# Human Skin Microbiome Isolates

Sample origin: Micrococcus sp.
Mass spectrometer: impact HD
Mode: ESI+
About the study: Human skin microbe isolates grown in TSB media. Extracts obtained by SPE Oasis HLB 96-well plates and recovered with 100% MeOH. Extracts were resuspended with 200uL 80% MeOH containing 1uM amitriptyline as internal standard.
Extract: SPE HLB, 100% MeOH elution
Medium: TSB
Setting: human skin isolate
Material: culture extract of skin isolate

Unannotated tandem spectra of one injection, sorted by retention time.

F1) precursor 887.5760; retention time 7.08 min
<peaks>
* (887.576 100)
* (194.984 1)
* (885.558 1)
</peaks>

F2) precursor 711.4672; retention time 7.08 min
<peaks>
* (711.468 100)
* (469.237 13)
* (497.268 10)
* (495.267 9)
* (551.323 8)
* (537.488 8)
* (608.393 6)
* (607.389 5)
* (663.455 4)
* (538.491 4)
* (708.171 3)
* (709.171 3)
* (552.324 3)
* (536.439 3)
* (194.982 3)
* (665.468 3)
* (523.466 3)
* (483.257 3)
* (664.456 3)
* (470.240 3)
* (496.267 3)
* (535.433 2)
* (498.277 2)
* (299.249 2)
* (609.399 2)
* (708.369 2)
* (109.072 2)
* (524.465 2)
</peaks>

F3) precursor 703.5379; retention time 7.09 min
<peaks>
* (369.255 100)
* (145.025 39)
* (387.266 37)
* (370.257 25)
* (299.246 23)
* (225.204 22)
* (127.013 22)
* (207.192 19)
* (109.000 16)
* (194.984 16)
* (123.091 15)
* (111.089 15)
* (109.074 14)
* (84.997 13)
* (388.269 12)
* (95.056 11)
* (137.109 10)
* (151.125 9)
* (243.217 9)
* (97.072 7)
* (125.107 7)
* (96.999 5)
* (300.249 5)
* (371.261 5)
* (226.209 5)
* (523.472 5)
* (355.061 5)
* (81.038 4)
</peaks>

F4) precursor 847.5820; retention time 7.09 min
<peaks>
* (299.247 100)
* (369.256 65)
* (370.261 19)
* (300.250 15)
* (127.013 15)
* (183.046 10)
* (297.230 9)
* (109.000 8)
* (523.471 8)
* (327.242 7)
* (201.056 6)
* (425.284 6)
* (407.271 6)
* (225.204 5)
* (145.027 5)
* (847.585 5)
* (383.271 4)
* (137.110 4)
* (184.050 4)
* (99.015 4)
* (151.125 4)
* (443.292 4)
* (123.091 4)
* (111.087 4)
* (387.263 4)
* (109.074 3)
* (171.046 3)
* (685.516 3)
</peaks>

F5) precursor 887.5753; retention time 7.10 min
<peaks>
* (887.575 100)
</peaks>

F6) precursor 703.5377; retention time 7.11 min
<peaks>
* (369.255 100)
* (145.026 47)
* (387.266 36)
* (370.258 29)
* (299.246 28)
* (225.205 24)
* (127.013 22)
* (137.108 21)
* (207.193 19)
* (109.000 16)
* (95.055 16)
* (84.997 16)
* (109.073 15)
* (123.090 14)
* (151.126 13)
* (111.089 12)
* (388.271 10)
* (96.998 7)
* (125.106 7)
* (194.984 7)
* (97.072 7)
* (243.218 7)
* (226.208 6)
* (300.249 6)
* (523.472 5)
* (85.070 4)
* (81.001 4)
* (146.029 4)
</peaks>

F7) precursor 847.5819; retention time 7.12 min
<peaks>
* (299.247 100)
* (369.255 75)
* (370.259 21)
* (127.014 20)
* (300.250 17)
* (183.045 16)
* (297.230 15)
* (225.205 7)
* (425.284 7)
* (407.270 7)
* (109.000 7)
* (327.245 7)
* (201.057 6)
* (387.265 6)
* (523.469 6)
* (109.073 6)
* (145.026 5)
* (207.194 5)
* (123.090 5)
* (111.089 5)
* (95.055 5)
* (96.999 5)
* (151.125 5)
* (686.529 4)
* (443.292 4)
* (103.009 4)
* (137.108 3)
* (847.590 3)
</peaks>

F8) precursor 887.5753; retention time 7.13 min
<peaks>
* (887.575 100)
</peaks>

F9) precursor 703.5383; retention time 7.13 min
<peaks>
* (369.255 100)
* (145.026 44)
* (387.266 29)
* (225.205 28)
* (299.246 26)
* (127.014 23)
* (370.258 23)
* (207.193 22)
* (109.000 18)
* (109.073 17)
* (95.056 16)
* (84.997 16)
* (123.090 15)
* (111.089 15)
* (137.107 12)
* (151.125 12)
* (125.107 10)
* (97.072 9)
* (388.271 9)
* (194.984 9)
* (243.218 8)
* (81.038 7)
* (226.208 7)
* (300.250 6)
* (96.998 5)
* (83.054 5)
* (85.070 5)
* (81.001 4)
</peaks>

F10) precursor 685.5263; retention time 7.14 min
<peaks>
* (369.256 100)
* (299.246 83)
* (370.260 25)
* (300.250 17)
* (109.001 17)
* (311.285 14)
* (327.244 13)
* (123.090 12)
* (225.204 12)
* (95.056 12)
* (137.108 11)
* (201.056 10)
* (183.045 9)
* (127.012 9)
* (207.193 8)
* (83.055 8)
* (109.073 8)
* (151.126 8)
* (685.523 7)
* (510.452 7)
* (297.229 6)
* (111.090 6)
* (81.001 6)
* (81.038 5)
* (341.262 5)
* (313.228 5)
* (84.996 5)
* (355.237 5)
</peaks>

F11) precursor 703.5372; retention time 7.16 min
<peaks>
* (369.256 100)
* (145.026 48)
* (387.267 32)
* (370.259 27)
* (225.205 26)
* (127.013 26)
* (299.247 21)
* (123.091 19)
* (207.193 18)
* (137.107 18)
* (109.001 18)
* (194.984 17)
* (95.055 15)
* (84.997 15)
* (111.088 15)
* (109.073 15)
* (151.124 11)
* (125.106 11)
* (243.216 9)
* (81.038 8)
* (388.272 7)
* (226.207 7)
* (97.072 7)
* (96.999 7)
* (208.198 6)
* (83.054 6)
* (81.001 6)
* (551.323 5)
</peaks>

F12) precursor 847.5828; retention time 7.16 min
<peaks>
* (299.246 100)
* (369.256 65)
* (300.251 23)
* (370.257 20)
* (201.057 12)
* (127.012 11)
* (183.045 9)
* (225.204 8)
* (407.277 8)
* (845.598 7)
* (327.243 7)
* (123.090 6)
* (297.231 6)
* (207.193 6)
* (137.110 6)
* (425.283 5)
* (96.999 5)
* (387.266 5)
* (523.461 5)
* (313.262 5)
* (145.024 4)
* (443.301 4)
* (151.127 4)
* (109.001 4)
* (383.267 4)
* (83.055 4)
* (298.234 3)
* (317.261 3)
</peaks>

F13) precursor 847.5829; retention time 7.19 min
<peaks>
* (299.246 100)
* (369.255 80)
* (300.251 24)
* (370.258 20)
* (327.244 19)
* (183.047 19)
* (127.014 18)
* (201.056 12)
* (845.617 12)
* (387.270 11)
* (207.191 10)
* (225.202 9)
* (523.471 9)
* (243.214 8)
* (123.090 8)
* (145.025 8)
* (109.000 8)
* (407.275 8)
* (443.295 7)
* (297.238 7)
* (151.124 7)
* (408.280 7)
* (844.577 6)
* (125.107 5)
* (341.259 5)
* (95.057 4)
* (383.267 4)
* (109.071 4)
</peaks>

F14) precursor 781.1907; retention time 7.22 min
<peaks>
* (781.190 100)
* (357.061 23)
* (355.063 21)
* (356.061 12)
* (361.018 11)
* (299.052 9)
* (301.048 7)
* (300.051 7)
* (360.020 7)
* (359.024 6)
* (371.091 6)
* (223.046 6)
* (124.062 5)
* (224.047 5)
* (358.063 5)
* (431.077 5)
* (286.994 4)
* (430.084 4)
* (225.029 4)
* (284.993 4)
* (167.034 4)
* (372.093 3)
* (495.266 3)
* (285.999 3)
* (281.038 3)
* (302.048 3)
* (607.526 3)
* (373.086 3)
</peaks>

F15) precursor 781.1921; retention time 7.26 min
<peaks>
* (781.191 100)
* (355.062 27)
* (357.059 16)
* (356.061 13)
* (299.051 11)
* (223.047 10)
* (359.023 9)
* (361.019 7)
* (301.048 7)
* (300.051 6)
* (360.019 6)
* (371.093 5)
* (284.996 5)
* (358.062 5)
* (372.096 5)
* (286.994 4)
* (431.081 4)
* (373.091 4)
* (225.028 4)
* (124.061 3)
* (607.387 3)
* (429.079 3)
* (281.037 3)
* (167.033 3)
* (283.035 3)
* (341.008 3)
* (285.997 2)
* (362.024 2)
</peaks>

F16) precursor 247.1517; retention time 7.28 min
<peaks>
* (124.061 100)
* (148.064 27)
* (107.032 11)
* (125.064 7)
* (189.094 6)
* (165.091 6)
* (154.052 3)
* (83.027 3)
</peaks>

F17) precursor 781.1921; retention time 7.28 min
<peaks>
* (781.192 100)
* (355.062 23)
* (357.060 18)
* (356.063 17)
* (299.051 12)
* (359.019 10)
* (223.046 9)
* (361.018 7)
* (284.998 7)
* (301.051 7)
* (373.090 7)
* (431.082 7)
* (360.023 6)
* (358.061 5)
* (286.996 5)
* (300.052 5)
* (429.086 5)
* (371.094 5)
* (430.081 4)
* (285.999 4)
* (225.042 4)
* (607.391 4)
* (374.094 4)
* (167.034 4)
* (281.038 4)
* (447.114 3)
* (372.094 3)
* (124.062 3)
</peaks>

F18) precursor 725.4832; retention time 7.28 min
<peaks>
* (685.437 100)
* (686.440 43)
* (725.483 24)
* (687.444 10)
* (551.327 9)
* (495.262 8)
* (607.392 6)
* (663.455 4)
* (497.270 3)
* (496.266 3)
* (552.332 3)
* (608.395 3)
* (483.250 3)
</peaks>

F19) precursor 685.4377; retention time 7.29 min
<peaks>
* (685.437 100)
* (311.283 1)
</peaks>

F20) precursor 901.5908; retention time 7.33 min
<peaks>
* (901.590 100)
* (194.983 2)
* (899.755 1)
* (739.446 1)
* (731.486 1)
</peaks>

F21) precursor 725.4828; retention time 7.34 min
<peaks>
* (685.437 100)
* (686.440 45)
* (725.483 11)
* (687.446 10)
* (551.326 7)
* (495.262 7)
* (607.392 6)
* (663.454 4)
* (552.332 4)
* (608.397 3)
</peaks>

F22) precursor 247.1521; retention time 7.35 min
<peaks>
* (124.061 100)
* (148.063 33)
* (107.033 15)
* (165.093 10)
* (125.065 6)
* (189.091 5)
* (83.030 3)
* (149.063 2)
* (154.046 2)
</peaks>

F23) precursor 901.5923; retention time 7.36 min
<peaks>
* (901.591 100)
* (739.495 4)
* (761.486 3)
* (899.769 2)
* (194.985 2)
</peaks>

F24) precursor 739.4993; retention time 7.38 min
<peaks>
* (739.499 100)
* (497.269 18)
* (498.270 6)
* (563.464 4)
* (198.955 3)
* (737.476 2)
* (685.435 2)
* (300.248 2)
* (299.247 1)
* (564.466 1)
* (437.191 1)
* (499.270 1)
* (453.281 1)
* (469.270 1)
* (475.300 1)
* (199.002 1)
* (605.479 1)
</peaks>

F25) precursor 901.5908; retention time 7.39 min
<peaks>
* (901.593 100)
* (739.501 8)
* (761.486 3)
* (762.494 2)
* (731.483 2)
* (740.507 2)
* (356.071 1)
</peaks>

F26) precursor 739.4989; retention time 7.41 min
<peaks>
* (739.498 100)
* (497.267 23)
* (498.270 5)
* (563.463 5)
* (564.466 2)
* (469.276 1)
* (321.230 1)
* (453.280 1)
* (475.279 1)
* (499.277 1)
* (736.515 1)
* (605.470 1)
* (198.956 1)
* (199.001 1)
* (495.258 1)
* (606.482 1)
* (523.471 1)
* (300.245 1)
* (515.285 1)
* (196.974 1)
</peaks>

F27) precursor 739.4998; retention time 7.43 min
<peaks>
* (739.499 100)
* (497.270 25)
* (498.274 6)
* (563.464 5)
* (469.269 3)
* (564.470 2)
* (499.273 2)
* (199.002 1)
* (299.248 1)
* (453.279 1)
* (198.956 1)
* (435.262 1)
* (470.275 1)
</peaks>

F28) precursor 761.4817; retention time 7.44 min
<peaks>
* (761.480 100)
* (519.253 31)
* (520.254 8)
* (287.185 5)
* (743.476 4)
* (101.041 3)
* (160.958 2)
* (501.232 1)
* (123.018 1)
* (435.277 1)
* (194.983 1)
* (521.248 1)
* (220.986 1)
* (759.628 1)
* (218.049 1)
* (481.426 1)
</peaks>

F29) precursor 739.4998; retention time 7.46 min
<peaks>
* (739.500 100)
* (497.268 23)
* (498.272 7)
* (563.466 5)
* (453.276 2)
* (564.470 2)
* (469.276 2)
* (499.276 1)
* (198.958 1)
* (299.247 1)
* (320.286 1)
* (605.476 1)
* (470.285 1)
* (321.231 1)
* (300.254 1)
* (483.257 1)
* (737.414 1)
* (435.272 1)
</peaks>

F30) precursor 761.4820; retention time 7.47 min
<peaks>
* (761.482 100)
* (519.252 28)
* (101.042 7)
* (520.251 5)
* (743.476 3)
* (220.987 3)
* (501.237 3)
* (287.186 3)
* (521.264 3)
* (759.522 3)
* (701.438 2)
* (209.061 2)
</peaks>
